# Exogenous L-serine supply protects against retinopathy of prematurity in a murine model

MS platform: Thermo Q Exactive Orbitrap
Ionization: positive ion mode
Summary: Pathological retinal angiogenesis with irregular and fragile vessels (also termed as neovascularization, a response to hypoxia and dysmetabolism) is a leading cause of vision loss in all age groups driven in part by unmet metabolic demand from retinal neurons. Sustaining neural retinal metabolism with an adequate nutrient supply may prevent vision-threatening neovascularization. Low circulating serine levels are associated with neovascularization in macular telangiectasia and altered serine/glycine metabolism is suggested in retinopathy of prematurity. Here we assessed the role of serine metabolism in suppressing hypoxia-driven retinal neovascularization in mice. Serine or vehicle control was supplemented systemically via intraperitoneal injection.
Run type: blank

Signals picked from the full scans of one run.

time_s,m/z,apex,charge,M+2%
361,146.947,1.7e4,-,-
361,219.898,1.3e4,-,-
361,268.023,7.9e3,-,-
361,152.948,6.8e3,-,-
361,421.334,6.2e3,-,-
361,314.268,6.1e3,-,-
361,114.069,6.1e3,-,-
361,323.162,5.8e3,-,-
362,165.091,1.0e4,-,-
362,342.974,7.7e3,-,-
362,257.078,7.2e3,-,-
362,420.318,5.8e3,-,-
364,351.070,7.5e3,-,-
364,515.412,7.1e3,-,-
364,73.065,6.2e3,-,-
364,127.123,6.2e3,-,-
364,304.247,6.0e3,-,-
364,247.099,5.8e3,-,-
364,309.226,5.8e3,-,-
364,283.011,5.8e3,-,-
365,269.100,1.7e4,-,-
365,273.039,1.1e4,-,-
365,184.060,6.5e3,-,-
366,145.014,3.6e4,-,-
366,134.027,1.5e4,-,-
366,379.237,1.0e4,-,-
366,150.066,6.1e3,-,-
368,124.039,4.4e4,-,-
368,118.066,3.1e4,-,-
368,117.106,7.0e3,-,-
368,150.077,6.5e3,-,-
368,121.076,6.1e3,-,-
370,299.019,6.6e3,-,-
372,105.954,5.1e4,-,-
372,365.048,3.0e4,-,-
372,200.127,8.8e3,-,-
372,120.066,7.1e3,-,-
372,162.112,6.1e3,-,-
372,166.049,5.9e3,-,-
373,209.101,1.7e4,-,-
